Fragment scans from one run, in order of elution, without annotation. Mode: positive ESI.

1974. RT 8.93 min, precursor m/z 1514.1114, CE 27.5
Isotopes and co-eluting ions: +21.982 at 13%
mz_values <- c(184.0739)
intensity_values <- c(100)

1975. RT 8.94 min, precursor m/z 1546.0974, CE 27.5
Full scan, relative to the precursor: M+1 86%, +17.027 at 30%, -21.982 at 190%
mz_values <- c(146.9822, 184.0737, 313.2746, 599.5051, 621.4870, 622.4911, 745.4802, 804.5516)
intensity_values <- c(19, 25, 5, 11, 100, 7, 37, 26)

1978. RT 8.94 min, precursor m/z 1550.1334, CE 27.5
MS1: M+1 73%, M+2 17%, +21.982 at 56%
mz_values <- c(184.0739)
intensity_values <- c(100)

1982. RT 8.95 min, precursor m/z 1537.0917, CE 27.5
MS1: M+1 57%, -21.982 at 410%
mz_values <- c(146.9818, 184.0740, 571.4686, 572.4764, 621.4839, 622.4907, 746.4786, 779.1709, 804.5443, 888.2541)
intensity_values <- c(89, 66, 41, 23, 100, 48, 20, 21, 27, 20)

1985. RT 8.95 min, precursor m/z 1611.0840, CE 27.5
mz_values <- c(146.9818, 184.0736, 499.7839, 621.4897, 622.4939, 647.5011, 745.4799, 746.4805, 804.5565, 805.5440)
intensity_values <- c(39, 43, 14, 100, 45, 17, 29, 25, 23, 16)

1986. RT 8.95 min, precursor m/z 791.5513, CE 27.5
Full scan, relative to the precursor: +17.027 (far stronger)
mz_values <- c(56.9163, 67.0545, 91.9480, 91.9535, 184.0741, 185.1338, 289.9580, 368.8224, 650.5184)
intensity_values <- c(32, 24, 51, 88, 80, 27, 30, 27, 100)

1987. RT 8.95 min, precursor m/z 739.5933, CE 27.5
mz_values <- c(184.0739, 185.0775)
intensity_values <- c(100, 13)

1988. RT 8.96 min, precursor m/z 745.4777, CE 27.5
mz_values <- c(74.9651, 91.1141, 91.9481, 91.9537, 146.9822, 175.9506, 184.0740, 197.0323, 465.9928, 621.4844)
intensity_values <- c(12, 14, 26, 43, 81, 13, 100, 13, 14, 60)

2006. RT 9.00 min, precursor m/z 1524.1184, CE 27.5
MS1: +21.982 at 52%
mz_values <- c(184.0739)
intensity_values <- c(100)

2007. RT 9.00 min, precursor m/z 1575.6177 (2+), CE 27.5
mz_values <- c(621.4862, 622.4901, 647.5021, 721.4841, 745.4785, 746.4831, 780.5557, 804.5532, 805.5605, 830.5796)
intensity_values <- c(100, 58, 27, 24, 71, 35, 28, 86, 41, 15)

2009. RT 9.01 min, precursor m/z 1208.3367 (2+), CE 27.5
mz_values <- c(621.4868, 622.4918, 647.5024, 648.5064, 745.4805, 746.4851, 771.4962, 804.5536, 805.5561, 830.5683)
intensity_values <- c(100, 22, 48, 13, 43, 12, 21, 40, 12, 21)

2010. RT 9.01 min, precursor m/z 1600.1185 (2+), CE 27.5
mz_values <- c(621.4869, 622.4903, 647.5051, 648.5024, 745.4814, 746.4836, 771.4955, 804.5533, 805.5560, 830.5708)
intensity_values <- c(100, 41, 41, 15, 59, 24, 28, 60, 23, 29)

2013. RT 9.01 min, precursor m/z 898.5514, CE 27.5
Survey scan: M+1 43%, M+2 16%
mz_values <- c(71.9445, 86.0967, 91.9507, 146.9823, 489.2426, 625.5168, 647.5033, 771.4951, 830.5735)
intensity_values <- c(5, 24, 10, 46, 5, 7, 100, 27, 12)

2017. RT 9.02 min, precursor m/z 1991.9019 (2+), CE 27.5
mz_values <- c(621.4871, 622.4888, 647.5038, 745.4830, 746.4871, 771.4919, 780.5458, 804.5537, 805.5563, 830.5732)
intensity_values <- c(100, 31, 72, 61, 24, 52, 42, 76, 38, 57)

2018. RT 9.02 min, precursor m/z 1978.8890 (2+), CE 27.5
mz_values <- c(597.4869, 621.4859, 622.4922, 647.5036, 745.4788, 771.4998, 780.5516, 804.5526, 805.5587, 830.5665)
intensity_values <- c(40, 92, 34, 46, 62, 28, 40, 100, 29, 31)

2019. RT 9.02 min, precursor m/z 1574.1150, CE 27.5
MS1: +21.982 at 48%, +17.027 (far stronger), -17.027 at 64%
mz_values <- c(146.9827, 184.0733, 597.4885, 621.4839, 622.4922, 647.5058, 648.5082, 690.1131, 745.4835, 804.5569)
intensity_values <- c(70, 61, 52, 100, 28, 24, 30, 24, 42, 48)

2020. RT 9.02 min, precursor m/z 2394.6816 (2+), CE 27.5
mz_values <- c(597.4872, 621.4907, 647.5052, 721.4830, 745.4839, 771.5008, 780.5546, 804.5504, 830.5750, 3216.6177)
intensity_values <- c(51, 83, 83, 60, 68, 59, 37, 100, 89, 37)

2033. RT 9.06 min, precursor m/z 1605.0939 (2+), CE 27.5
mz_values <- c(597.4890, 598.4945, 668.0026, 721.4803, 722.4867, 780.5506, 781.5593, 804.5634, 1023.4694, 1985.3914)
intensity_values <- c(91, 74, 42, 100, 45, 88, 58, 54, 43, 41)

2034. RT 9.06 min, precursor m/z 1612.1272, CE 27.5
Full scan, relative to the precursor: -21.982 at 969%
mz_values <- c(146.9824, 184.0738, 597.4871, 621.4894, 647.5029, 721.4814, 745.4830, 780.5598, 804.5483, 830.5698)
intensity_values <- c(86, 33, 77, 81, 100, 44, 29, 34, 27, 30)

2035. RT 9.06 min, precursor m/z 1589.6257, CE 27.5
mz_values <- c(146.9822, 184.0739, 597.4872, 598.4886, 647.5027, 648.5063, 721.4786, 771.4973, 780.5552, 781.5558)
intensity_values <- c(57, 100, 49, 30, 55, 49, 20, 15, 18, 15)

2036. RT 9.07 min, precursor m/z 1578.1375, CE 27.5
mz_values <- c(146.9822, 184.0738, 478.3345, 502.3324, 575.5065, 597.4878, 598.4940, 647.5020, 721.4830, 780.5535)
intensity_values <- c(22, 100, 9, 16, 8, 27, 9, 15, 13, 8)

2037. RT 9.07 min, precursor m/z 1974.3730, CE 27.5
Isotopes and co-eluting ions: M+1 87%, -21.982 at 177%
mz_values <- c(146.9814, 184.0734, 597.4910, 598.4924, 599.4926, 621.4882, 721.4808, 722.4897, 780.5473, 781.5618)
intensity_values <- c(63, 59, 100, 60, 33, 30, 58, 42, 42, 31)

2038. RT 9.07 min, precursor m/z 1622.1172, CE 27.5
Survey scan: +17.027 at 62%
mz_values <- c(146.9825, 184.0740, 351.4616, 377.4977, 455.4130, 517.1971, 523.0907, 597.4913, 780.5663, 864.5037)
intensity_values <- c(27, 100, 31, 24, 29, 27, 29, 53, 31, 37)

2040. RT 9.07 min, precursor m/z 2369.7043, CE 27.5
mz_values <- c(184.0734, 597.4877, 598.4929, 621.4889, 647.5045, 721.4813, 722.4898, 780.5556, 781.5587, 782.5698)
intensity_values <- c(24, 100, 50, 29, 32, 51, 35, 49, 30, 27)

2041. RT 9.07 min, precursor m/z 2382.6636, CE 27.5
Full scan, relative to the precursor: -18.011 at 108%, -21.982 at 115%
mz_values <- c(356.4485, 597.4885, 616.3740, 647.5053, 721.4822, 745.4726, 780.5583, 781.5642, 1643.1229, 1727.6940)
intensity_values <- c(33, 100, 33, 46, 66, 39, 83, 37, 38, 38)

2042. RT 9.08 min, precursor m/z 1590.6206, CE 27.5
mz_values <- c(146.9822, 184.0739, 598.4911, 648.5093)
intensity_values <- c(6, 100, 4, 4)

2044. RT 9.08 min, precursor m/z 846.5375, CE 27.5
mz_values <- c(86.0969, 90.0312, 91.9511, 162.9568, 184.0751, 525.1757, 581.8286)
intensity_values <- c(45, 24, 100, 81, 75, 29, 27)

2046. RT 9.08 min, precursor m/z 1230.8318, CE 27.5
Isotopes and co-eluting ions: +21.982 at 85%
mz_values <- c(86.0969, 91.9524, 146.9816, 422.4494, 549.3382, 571.1928)
intensity_values <- c(13, 100, 28, 16, 18, 19)

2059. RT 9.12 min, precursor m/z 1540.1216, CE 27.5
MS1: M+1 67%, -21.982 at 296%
mz_values <- c(146.9822, 184.0739, 575.5054, 597.4873, 598.4899, 721.4807, 722.4837, 780.5527, 781.5574, 782.5641)
intensity_values <- c(23, 100, 5, 17, 15, 8, 8, 7, 8, 5)

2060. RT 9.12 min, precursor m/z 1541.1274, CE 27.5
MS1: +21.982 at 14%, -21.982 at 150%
mz_values <- c(146.9822, 184.0739, 185.0774, 598.4902)
intensity_values <- c(6, 100, 5, 4)

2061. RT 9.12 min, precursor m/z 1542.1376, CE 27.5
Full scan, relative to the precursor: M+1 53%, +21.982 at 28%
mz_values <- c(184.0739, 185.0773)
intensity_values <- c(100, 4)

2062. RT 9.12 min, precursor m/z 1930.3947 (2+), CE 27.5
mz_values <- c(575.5051, 597.4871, 598.4896, 621.4871, 721.4802, 722.4830, 745.4779, 780.5539, 781.5573, 804.5533)
intensity_values <- c(18, 77, 23, 18, 64, 19, 11, 100, 38, 17)

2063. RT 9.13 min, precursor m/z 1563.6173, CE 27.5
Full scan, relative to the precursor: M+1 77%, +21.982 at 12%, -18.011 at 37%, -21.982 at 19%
mz_values <- c(146.9822, 184.0739, 575.5061, 597.4864, 598.4892, 621.4879, 622.4880, 647.5042, 721.4803, 780.5532)
intensity_values <- c(80, 30, 30, 100, 27, 24, 17, 33, 48, 48)

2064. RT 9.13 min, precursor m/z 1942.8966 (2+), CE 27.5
mz_values <- c(575.5065, 597.4868, 598.4909, 647.5021, 721.4804, 722.4829, 771.4942, 780.5535, 781.5574, 830.5693)
intensity_values <- c(16, 75, 18, 23, 62, 17, 13, 100, 32, 17)

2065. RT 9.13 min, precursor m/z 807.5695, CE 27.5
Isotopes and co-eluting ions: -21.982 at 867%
mz_values <- c(86.0967, 91.9509, 146.9822, 184.0739, 185.0774, 602.5240, 624.5057)
intensity_values <- c(13, 5, 26, 100, 11, 4, 13)

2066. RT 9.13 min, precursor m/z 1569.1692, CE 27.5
mz_values <- c(184.0740, 185.0774, 186.0785, 198.0896, 502.3303)
intensity_values <- c(100, 13, 5, 5, 7)

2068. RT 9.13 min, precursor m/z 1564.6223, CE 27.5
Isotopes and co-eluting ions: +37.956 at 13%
mz_values <- c(146.9822, 184.0739, 575.5054, 597.4869, 598.4895, 623.5023, 647.5024, 721.4806, 780.5540, 781.5563)
intensity_values <- c(55, 100, 17, 66, 30, 24, 19, 32, 26, 18)

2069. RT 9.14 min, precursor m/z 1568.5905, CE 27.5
mz_values <- c(184.0739, 185.0775)
intensity_values <- c(100, 11)

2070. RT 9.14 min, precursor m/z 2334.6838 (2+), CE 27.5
mz_values <- c(597.4871, 598.4913, 621.4878, 647.5044, 721.4803, 722.4780, 780.5549, 781.5563, 804.5556, 830.5704)
intensity_values <- c(59, 24, 10, 12, 54, 19, 100, 41, 11, 11)

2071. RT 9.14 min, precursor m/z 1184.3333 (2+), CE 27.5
mz_values <- c(575.5006, 597.4871, 598.4938, 621.4874, 647.5022, 721.4785, 771.4932, 780.5521, 781.5521, 830.5695)
intensity_values <- c(25, 100, 10, 15, 71, 64, 31, 81, 10, 33)

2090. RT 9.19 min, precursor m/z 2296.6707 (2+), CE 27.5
mz_values <- c(575.5048, 597.4873, 598.4896, 721.4800, 722.4822, 772.5854, 780.5536, 781.5562, 1538.1191, 1539.1349)
intensity_values <- c(11, 56, 10, 55, 10, 4, 100, 19, 10, 4)

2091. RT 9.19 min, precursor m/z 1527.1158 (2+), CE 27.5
mz_values <- c(478.3317, 502.3306, 597.4868, 598.4894, 721.4789, 722.4818, 758.5701, 759.5759, 780.5519, 781.5565)
intensity_values <- c(35, 96, 69, 26, 56, 25, 42, 25, 100, 40)

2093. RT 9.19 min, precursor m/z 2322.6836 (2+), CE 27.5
mz_values <- c(575.5063, 597.4868, 598.4901, 623.5021, 721.4810, 722.4847, 747.4948, 780.5536, 781.5569, 806.5701)
intensity_values <- c(12, 63, 19, 18, 51, 17, 18, 100, 35, 30)

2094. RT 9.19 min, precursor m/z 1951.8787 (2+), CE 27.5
mz_values <- c(575.5051, 597.4869, 598.4902, 721.4800, 722.4841, 780.5535, 781.5574, 782.5663, 1538.1304, 1539.1251)
intensity_values <- c(13, 63, 17, 53, 13, 100, 33, 5, 9, 7)

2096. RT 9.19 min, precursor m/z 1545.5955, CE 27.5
mz_values <- c(184.0740, 185.0775, 186.0784, 502.3304)
intensity_values <- c(100, 17, 6, 5)

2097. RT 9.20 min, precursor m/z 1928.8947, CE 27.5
mz_values <- c(146.9815, 184.0733, 198.0889, 478.3308, 502.3292, 575.5064, 597.4852, 621.4861, 721.4802, 780.5548)
intensity_values <- c(40, 39, 41, 38, 70, 53, 100, 33, 55, 73)

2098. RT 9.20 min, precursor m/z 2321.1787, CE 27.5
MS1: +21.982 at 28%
mz_values <- c(184.0740, 198.0892, 575.5081, 597.4871, 598.4929, 621.4900, 721.4791, 722.4872, 780.5540, 781.5610)
intensity_values <- c(15, 19, 21, 100, 21, 18, 55, 18, 80, 29)

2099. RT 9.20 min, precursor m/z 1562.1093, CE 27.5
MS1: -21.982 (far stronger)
mz_values <- c(146.9822, 184.0734, 478.3315, 575.5032, 597.4854, 621.4880, 721.4824, 745.4798, 780.5502, 804.5571)
intensity_values <- c(61, 32, 19, 23, 100, 87, 38, 27, 45, 30)

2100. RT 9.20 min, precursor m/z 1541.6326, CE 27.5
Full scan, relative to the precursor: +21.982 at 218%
mz_values <- c(146.9821, 184.0739)
intensity_values <- c(5, 100)

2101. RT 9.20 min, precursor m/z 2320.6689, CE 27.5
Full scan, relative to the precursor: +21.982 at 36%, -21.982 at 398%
mz_values <- c(184.0737, 502.3315, 575.5082, 597.4857, 598.4962, 621.4882, 721.4810, 722.4800, 745.4679, 780.5569)
intensity_values <- c(38, 18, 24, 100, 18, 47, 70, 20, 23, 81)

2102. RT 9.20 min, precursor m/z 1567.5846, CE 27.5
mz_values <- c(184.0740, 185.0774)
intensity_values <- c(100, 6)

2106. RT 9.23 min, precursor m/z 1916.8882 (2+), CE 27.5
mz_values <- c(575.5052, 597.4869, 598.4904, 721.4803, 722.4840, 772.5850, 780.5539, 781.5569, 1538.1139, 1539.1349)
intensity_values <- c(12, 67, 18, 60, 15, 4, 100, 31, 6, 6)

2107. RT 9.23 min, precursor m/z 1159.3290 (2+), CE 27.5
mz_values <- c(465.2389, 575.5049, 576.5091, 597.4869, 598.4902, 721.4803, 722.4837, 780.5539, 781.5569)
intensity_values <- c(4, 23, 7, 100, 23, 63, 16, 75, 21)

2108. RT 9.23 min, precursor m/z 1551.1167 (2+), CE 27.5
mz_values <- c(575.5051, 597.4871, 598.4904, 623.5029, 721.4802, 722.4838, 747.4955, 780.5536, 781.5567, 806.5696)
intensity_values <- c(21, 92, 22, 28, 71, 16, 20, 100, 26, 31)

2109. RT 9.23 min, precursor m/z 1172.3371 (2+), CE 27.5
mz_values <- c(575.5054, 597.4867, 598.4904, 623.5027, 721.4797, 722.4824, 747.4952, 780.5534, 781.5569, 806.5687)
intensity_values <- c(27, 100, 27, 47, 63, 22, 33, 73, 25, 32)

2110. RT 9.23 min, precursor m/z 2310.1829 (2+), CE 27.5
mz_values <- c(575.5048, 597.4861, 598.4897, 623.5031, 721.4799, 722.4839, 747.4959, 780.5535, 781.5569, 806.5698)
intensity_values <- c(13, 60, 20, 12, 59, 20, 8, 100, 39, 16)

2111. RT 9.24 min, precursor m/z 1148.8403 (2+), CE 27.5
mz_values <- c(184.0739, 597.4843, 598.0709, 598.4883, 721.4823, 734.6705, 758.5680, 780.5506, 781.5551, 1976.0820)
intensity_values <- c(100, 13, 11, 14, 25, 11, 14, 39, 14, 14)

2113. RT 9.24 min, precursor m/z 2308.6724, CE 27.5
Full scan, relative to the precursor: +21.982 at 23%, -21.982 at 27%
mz_values <- c(184.0739, 198.0900, 575.5074, 597.4846, 621.4949, 721.4805, 722.4889, 780.5526, 781.5781, 806.5861)
intensity_values <- c(62, 14, 34, 100, 17, 66, 15, 70, 14, 15)

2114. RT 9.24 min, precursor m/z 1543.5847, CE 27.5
mz_values <- c(184.0738, 185.0773)
intensity_values <- c(100, 6)

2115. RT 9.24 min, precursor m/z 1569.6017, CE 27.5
mz_values <- c(184.0739, 185.0774)
intensity_values <- c(100, 7)

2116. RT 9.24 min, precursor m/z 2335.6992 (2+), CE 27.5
mz_values <- c(597.4880, 598.4915, 623.5047, 721.4804, 722.4882, 747.4923, 780.5535, 781.5569, 806.5725, 807.5728)
intensity_values <- c(70, 19, 42, 61, 19, 32, 100, 46, 65, 25)

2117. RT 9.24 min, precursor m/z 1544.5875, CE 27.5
mz_values <- c(184.0739, 185.0774)
intensity_values <- c(100, 12)

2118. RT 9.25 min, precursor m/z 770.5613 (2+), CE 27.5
mz_values <- c(184.0739)
intensity_values <- c(100)

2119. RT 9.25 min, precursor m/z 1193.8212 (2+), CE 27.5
mz_values <- c(575.5010, 576.5106, 597.4868, 598.4893, 721.4794, 722.4890, 780.5541, 781.5621, 1817.4991, 1831.5443)
intensity_values <- c(24, 8, 93, 30, 73, 17, 100, 32, 7, 6)

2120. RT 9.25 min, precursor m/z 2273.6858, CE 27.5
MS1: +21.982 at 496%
mz_values <- c(184.0739, 377.6017, 438.9279, 721.4755, 758.5706, 1335.6099, 1440.6694)
intensity_values <- c(100, 4, 4, 5, 11, 6, 5)

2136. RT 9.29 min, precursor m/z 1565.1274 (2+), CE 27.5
mz_values <- c(597.4869, 598.4899, 623.5026, 624.5064, 721.4799, 747.4959, 780.5539, 781.5575, 806.5697, 807.5729)
intensity_values <- c(86, 45, 95, 44, 68, 62, 100, 51, 92, 58)

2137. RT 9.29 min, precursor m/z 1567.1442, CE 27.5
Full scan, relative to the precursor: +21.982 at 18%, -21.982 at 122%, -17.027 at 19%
mz_values <- c(146.9821, 184.0739, 185.0774, 597.4859, 598.4886, 623.5012, 624.5082)
intensity_values <- c(13, 100, 5, 8, 5, 6, 5)

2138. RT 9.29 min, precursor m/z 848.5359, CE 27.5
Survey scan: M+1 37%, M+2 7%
mz_values <- c(86.0966, 91.9492, 146.9822, 184.0738, 465.2394, 575.5040, 597.4875, 721.4807, 780.5537)
intensity_values <- c(34, 4, 100, 4, 4, 20, 91, 30, 29)

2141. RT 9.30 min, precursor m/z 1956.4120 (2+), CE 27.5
mz_values <- c(597.4867, 598.4901, 623.5027, 721.4799, 747.4918, 748.5004, 780.5541, 781.5576, 806.5685, 807.5729)
intensity_values <- c(80, 25, 74, 56, 53, 20, 94, 39, 100, 27)

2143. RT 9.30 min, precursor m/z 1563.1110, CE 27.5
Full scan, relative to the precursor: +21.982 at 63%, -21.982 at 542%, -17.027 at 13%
mz_values <- c(146.9824, 508.9315, 575.5064, 597.4884, 598.4913, 621.4857, 622.4867, 721.4910, 780.5556, 804.5596)
intensity_values <- c(82, 26, 32, 100, 41, 89, 36, 48, 47, 36)

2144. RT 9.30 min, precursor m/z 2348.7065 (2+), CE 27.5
mz_values <- c(597.4869, 598.4885, 623.5019, 721.4788, 747.4958, 748.5013, 780.5553, 781.5596, 806.5675, 807.5771)
intensity_values <- c(45, 18, 64, 44, 51, 16, 67, 23, 100, 26)

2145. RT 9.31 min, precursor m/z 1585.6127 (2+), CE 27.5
mz_values <- c(575.5069, 597.4870, 598.4954, 623.5046, 721.4810, 722.4868, 747.4966, 780.5526, 781.5575, 806.5635)
intensity_values <- c(21, 85, 15, 29, 62, 21, 25, 100, 25, 32)

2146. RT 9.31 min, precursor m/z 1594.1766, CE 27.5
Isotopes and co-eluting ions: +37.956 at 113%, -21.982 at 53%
mz_values <- c(146.9819, 184.0739, 185.0773, 597.4844, 598.4929, 623.5060, 624.5071, 747.5017, 780.5535, 806.5704)
intensity_values <- c(20, 100, 12, 13, 8, 12, 7, 8, 8, 8)

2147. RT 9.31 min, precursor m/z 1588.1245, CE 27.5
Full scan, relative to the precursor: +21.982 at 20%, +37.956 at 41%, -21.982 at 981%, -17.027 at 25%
mz_values <- c(146.9821, 575.5115, 597.4869, 621.4888, 623.5060, 647.5070, 721.4858, 771.4980, 780.5607, 806.5715)
intensity_values <- c(100, 29, 81, 40, 72, 49, 49, 29, 45, 29)

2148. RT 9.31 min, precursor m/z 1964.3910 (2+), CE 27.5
mz_values <- c(597.4861, 598.4888, 623.5056, 721.4763, 722.4833, 747.5015, 748.5047, 780.5540, 781.5579, 806.5622)
intensity_values <- c(56, 16, 23, 52, 12, 14, 11, 100, 29, 33)

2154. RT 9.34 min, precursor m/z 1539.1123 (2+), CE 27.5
mz_values <- c(575.5045, 576.5087, 597.4866, 598.4910, 721.4797, 722.4822, 780.5535, 781.5566, 1539.1171)
intensity_values <- c(20, 12, 100, 49, 70, 47, 95, 70, 5)

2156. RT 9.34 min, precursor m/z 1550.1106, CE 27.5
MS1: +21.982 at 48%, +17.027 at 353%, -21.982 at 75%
mz_values <- c(146.9822, 184.0739, 394.3864, 451.1271, 575.5108, 597.4857, 598.4915, 721.4811, 780.5596, 1426.3888)
intensity_values <- c(24, 100, 7, 6, 10, 32, 16, 13, 17, 7)

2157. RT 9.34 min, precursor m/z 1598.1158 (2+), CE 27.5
mz_values <- c(575.5089, 597.4850, 623.5027, 624.5067, 721.4865, 747.4963, 780.5531, 781.5538, 806.5682, 807.5793)
intensity_values <- c(21, 65, 100, 23, 54, 59, 89, 26, 77, 43)

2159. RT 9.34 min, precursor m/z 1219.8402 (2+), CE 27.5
mz_values <- c(597.4866, 601.5269, 623.5023, 624.5094, 721.4813, 747.4957, 780.5503, 781.5616, 806.5681, 807.5817)
intensity_values <- c(48, 26, 99, 29, 45, 62, 51, 20, 100, 28)

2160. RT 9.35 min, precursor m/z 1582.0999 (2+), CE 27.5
mz_values <- c(597.4876, 623.5048, 624.5079, 721.4814, 747.4971, 780.5577, 781.5624, 806.5723, 807.5726, 2833.5471)
intensity_values <- c(100, 75, 36, 56, 43, 63, 46, 76, 36, 31)

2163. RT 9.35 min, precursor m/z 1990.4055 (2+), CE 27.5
mz_values <- c(597.4846, 623.5034, 721.4791, 747.4945, 780.5519, 781.5557, 806.5711, 807.5748, 3352.6033, 3657.8806)
intensity_values <- c(70, 92, 70, 47, 93, 44, 100, 42, 27, 26)

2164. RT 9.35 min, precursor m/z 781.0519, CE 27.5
mz_values <- c(81.0703, 86.0967, 91.9506, 146.9823, 575.5057, 597.4874, 598.4889, 721.4796)
intensity_values <- c(4, 32, 8, 100, 18, 50, 5, 8)

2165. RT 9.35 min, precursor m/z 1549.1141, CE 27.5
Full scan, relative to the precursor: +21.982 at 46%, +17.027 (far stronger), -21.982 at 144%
mz_values <- c(146.9818, 184.0735, 198.9534, 298.6601, 597.4887, 623.5028, 721.4807, 780.5564, 1000.5845, 1522.0072)
intensity_values <- c(74, 99, 20, 22, 100, 28, 66, 64, 30, 31)

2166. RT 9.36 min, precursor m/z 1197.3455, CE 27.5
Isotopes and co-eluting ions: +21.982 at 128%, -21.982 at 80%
mz_values <- c(86.0967, 91.9510, 146.9819, 314.1833, 547.4962, 597.4880, 623.5005, 647.5047, 721.4711, 775.4316)
intensity_values <- c(27, 100, 77, 13, 12, 16, 28, 20, 17, 16)

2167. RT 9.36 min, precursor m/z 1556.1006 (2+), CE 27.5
mz_values <- c(462.7357, 502.3311, 575.5024, 597.4885, 598.4868, 721.4852, 780.5530, 781.5582, 806.5712, 858.4636)
intensity_values <- c(28, 30, 29, 67, 29, 49, 100, 44, 41, 29)

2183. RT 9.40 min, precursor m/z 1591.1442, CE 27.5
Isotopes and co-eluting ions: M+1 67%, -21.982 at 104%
mz_values <- c(146.9823, 184.0739, 601.5189, 602.5285, 623.5027, 624.5054, 747.4958, 748.5000, 806.5683, 807.5751)
intensity_values <- c(76, 33, 24, 14, 100, 65, 43, 29, 37, 30)

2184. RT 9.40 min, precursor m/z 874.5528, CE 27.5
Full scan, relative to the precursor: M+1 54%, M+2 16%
mz_values <- c(86.0966, 146.9822, 601.5199, 623.5031, 747.4955, 806.5704)
intensity_values <- c(36, 100, 28, 93, 37, 30)

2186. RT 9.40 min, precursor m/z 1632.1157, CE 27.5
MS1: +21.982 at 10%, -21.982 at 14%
mz_values <- c(146.9819, 575.5002, 597.4826, 623.5057, 721.4784, 747.4984, 780.5547, 806.5643, 1152.0967, 1321.1655)
intensity_values <- c(100, 35, 93, 91, 57, 69, 73, 48, 26, 30)

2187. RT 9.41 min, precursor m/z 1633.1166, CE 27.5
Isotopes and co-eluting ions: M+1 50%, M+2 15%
mz_values <- c(146.9821, 597.4846, 598.4949, 623.5089, 624.5085, 721.4812, 747.4976, 780.5557, 781.5662, 806.5757)
intensity_values <- c(96, 100, 44, 77, 45, 54, 70, 52, 42, 70)

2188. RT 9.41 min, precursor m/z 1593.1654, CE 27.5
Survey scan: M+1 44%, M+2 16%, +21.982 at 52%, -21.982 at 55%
mz_values <- c(146.9826, 184.0739, 185.0771, 597.4815, 602.5266, 623.5025, 624.5084, 625.5102, 806.5741, 1446.7921)
intensity_values <- c(22, 100, 9, 7, 6, 22, 25, 14, 10, 7)

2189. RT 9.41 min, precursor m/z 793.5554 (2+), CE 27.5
mz_values <- c(146.9814, 184.0740, 193.5789, 210.2705, 272.4770, 280.4619, 610.4908, 659.3472, 980.5015, 1039.8193)
intensity_values <- c(20, 100, 10, 16, 12, 11, 33, 14, 18, 16)

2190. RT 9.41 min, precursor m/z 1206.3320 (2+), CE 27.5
mz_values <- c(575.5031, 597.4855, 623.5058, 628.6823, 721.4824, 747.4948, 780.5582, 806.5723, 1378.7213, 2385.5027)
intensity_values <- c(24, 100, 40, 19, 60, 30, 83, 56, 23, 25)

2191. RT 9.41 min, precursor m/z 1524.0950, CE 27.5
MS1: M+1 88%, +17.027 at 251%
mz_values <- c(146.9819, 156.8634, 184.0739, 331.2738, 389.2450, 413.8778, 602.9708, 806.5565, 1177.9081, 1240.7552)
intensity_values <- c(11, 6, 100, 6, 8, 6, 7, 9, 6, 7)

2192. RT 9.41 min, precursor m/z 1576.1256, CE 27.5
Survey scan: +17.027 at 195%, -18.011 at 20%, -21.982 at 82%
mz_values <- c(146.9816, 184.0737, 403.7647, 597.4881, 602.5220, 623.5024, 624.5125, 780.5568, 981.8058, 1013.5817)
intensity_values <- c(100, 85, 31, 62, 30, 68, 41, 65, 31, 33)

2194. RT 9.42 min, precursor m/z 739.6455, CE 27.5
mz_values <- c(86.0967, 91.9479, 91.9539, 146.9823, 184.0739, 185.0772, 356.2197, 359.2684, 556.5084, 680.4995)
intensity_values <- c(11, 7, 11, 9, 100, 7, 5, 4, 28, 8)

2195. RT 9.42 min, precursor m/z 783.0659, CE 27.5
mz_values <- c(86.0966, 184.0740)
intensity_values <- c(5, 100)

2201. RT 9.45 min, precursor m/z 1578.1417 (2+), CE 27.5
mz_values <- c(277.1849, 597.4889, 601.5274, 623.5037, 721.4834, 747.4932, 780.5575, 806.5788, 807.5778)
intensity_values <- c(20, 50, 31, 49, 39, 34, 57, 100, 37)

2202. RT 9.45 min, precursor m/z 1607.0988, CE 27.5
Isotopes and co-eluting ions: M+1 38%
mz_values <- c(131.2583, 146.9818, 152.7596, 228.0877, 577.2081, 596.9433, 597.4893, 721.4844, 780.5540, 781.5579)
intensity_values <- c(17, 100, 19, 23, 26, 32, 69, 58, 49, 51)

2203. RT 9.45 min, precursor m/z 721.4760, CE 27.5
mz_values <- c(91.9499, 146.9823, 184.0740, 185.0778)
intensity_values <- c(4, 7, 100, 14)

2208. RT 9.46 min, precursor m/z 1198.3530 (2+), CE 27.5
mz_values <- c(592.5287, 597.4864, 623.5037, 647.4992, 747.4969, 773.4965, 806.5773, 861.4800, 921.0291, 1953.5160)
intensity_values <- c(43, 87, 100, 39, 60, 40, 66, 45, 39, 46)

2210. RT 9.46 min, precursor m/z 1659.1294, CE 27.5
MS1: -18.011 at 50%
mz_values <- c(146.9817, 394.0887, 473.1829, 586.5156, 623.5077, 741.5521, 747.4985, 980.4528, 1174.2382, 1541.5638)
intensity_values <- c(100, 49, 54, 44, 61, 59, 87, 62, 59, 73)

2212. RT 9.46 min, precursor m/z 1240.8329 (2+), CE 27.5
mz_values <- c(183.3259, 199.0634, 249.6023, 592.5410, 623.5020, 775.5975, 780.5587, 806.5615, 1470.7072, 1871.0497)
intensity_values <- c(40, 43, 47, 68, 82, 100, 86, 64, 91, 84)

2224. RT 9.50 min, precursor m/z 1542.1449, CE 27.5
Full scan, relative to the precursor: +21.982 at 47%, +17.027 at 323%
mz_values <- c(184.0739)
intensity_values <- c(100)

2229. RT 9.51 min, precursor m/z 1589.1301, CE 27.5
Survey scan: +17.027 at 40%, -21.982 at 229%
mz_values <- c(146.9821, 184.0739, 592.5312, 597.4940, 623.4989, 647.5076, 648.5057, 716.5297, 771.4987, 780.5564)
intensity_values <- c(72, 100, 38, 28, 21, 31, 30, 31, 20, 18)

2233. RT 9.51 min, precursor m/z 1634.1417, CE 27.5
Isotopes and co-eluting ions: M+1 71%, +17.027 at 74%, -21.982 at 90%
mz_values <- c(146.9820, 304.8549, 361.7562, 592.5347, 638.2782, 687.6578, 716.5291, 857.1509, 879.7971, 988.0505)
intensity_values <- c(96, 34, 36, 100, 49, 44, 48, 43, 48, 42)

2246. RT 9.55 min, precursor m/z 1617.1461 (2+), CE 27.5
mz_values <- c(592.5302, 623.5044, 647.5038, 648.5142, 775.5989, 808.5833, 809.5949, 2163.5330, 2302.7344, 2381.3892)
intensity_values <- c(33, 37, 33, 32, 46, 100, 79, 32, 36, 35)

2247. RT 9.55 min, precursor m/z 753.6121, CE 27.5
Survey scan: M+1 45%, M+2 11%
mz_values <- c(184.0739)
intensity_values <- c(100)

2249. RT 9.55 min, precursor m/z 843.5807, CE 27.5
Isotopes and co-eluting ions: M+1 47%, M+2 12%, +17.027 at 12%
mz_values <- c(86.0967, 91.9510, 146.9821, 184.0739, 570.5484, 592.4376, 592.5308, 716.5234, 775.5966)
intensity_values <- c(31, 17, 100, 35, 23, 4, 67, 33, 25)

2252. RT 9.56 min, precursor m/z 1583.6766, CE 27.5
mz_values <- c(146.9821, 198.0894, 570.5476, 592.5308, 625.5200, 647.5031, 716.5250, 771.4946, 775.5959, 830.5668)
intensity_values <- c(52, 7, 23, 60, 12, 100, 37, 42, 37, 27)

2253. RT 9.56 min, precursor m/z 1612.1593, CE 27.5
mz_values <- c(146.9815, 184.0739, 592.5341, 593.5336, 647.5082, 716.5276, 717.5342, 771.4974, 775.5994, 1048.7821)
intensity_values <- c(39, 100, 33, 13, 23, 20, 15, 14, 16, 12)

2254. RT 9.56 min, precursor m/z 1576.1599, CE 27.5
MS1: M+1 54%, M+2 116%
mz_values <- c(146.9814, 184.0738, 307.4452, 324.6097, 460.6759, 465.4013, 592.5364, 646.5933, 775.5931, 920.1204)
intensity_values <- c(25, 100, 9, 9, 10, 11, 15, 10, 12, 12)

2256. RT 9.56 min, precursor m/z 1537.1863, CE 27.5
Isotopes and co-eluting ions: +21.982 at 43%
mz_values <- c(184.0739)
intensity_values <- c(100)

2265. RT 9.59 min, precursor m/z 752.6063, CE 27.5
mz_values <- c(184.0739)
intensity_values <- c(100)

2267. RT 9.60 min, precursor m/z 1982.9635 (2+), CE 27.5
mz_values <- c(592.5328, 716.5281, 775.6026, 776.5980, 779.0591, 2588.0156, 2830.9221, 3361.0659, 3417.1921, 3657.8813)
intensity_values <- c(40, 54, 100, 29, 32, 32, 31, 32, 28, 30)

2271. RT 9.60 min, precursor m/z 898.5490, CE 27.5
mz_values <- c(86.0968, 91.9493, 146.9829, 315.9861, 334.7881, 393.9687, 647.5037, 705.3730, 771.4930, 825.3638)
intensity_values <- c(35, 56, 21, 15, 17, 17, 100, 16, 35, 21)

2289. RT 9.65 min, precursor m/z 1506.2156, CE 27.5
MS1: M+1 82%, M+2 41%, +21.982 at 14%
mz_values <- c(184.0738, 753.6142)
intensity_values <- c(100, 5)

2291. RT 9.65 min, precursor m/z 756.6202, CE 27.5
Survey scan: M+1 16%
mz_values <- c(86.0967, 184.0739, 185.0774, 186.0782)
intensity_values <- c(4, 100, 33, 28)

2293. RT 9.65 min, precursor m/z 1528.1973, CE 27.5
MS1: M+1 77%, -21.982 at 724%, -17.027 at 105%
mz_values <- c(146.9821, 184.0739, 198.0894, 474.2948, 570.5494, 591.5201, 592.5302, 716.5237, 775.5960)
intensity_values <- c(79, 16, 7, 5, 35, 6, 100, 62, 63)

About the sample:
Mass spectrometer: Thermo Q Exactive Orbitrap
Study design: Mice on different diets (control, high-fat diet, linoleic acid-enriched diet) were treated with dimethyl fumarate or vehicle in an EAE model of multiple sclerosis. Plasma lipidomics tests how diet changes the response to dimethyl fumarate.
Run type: pooled QC
Run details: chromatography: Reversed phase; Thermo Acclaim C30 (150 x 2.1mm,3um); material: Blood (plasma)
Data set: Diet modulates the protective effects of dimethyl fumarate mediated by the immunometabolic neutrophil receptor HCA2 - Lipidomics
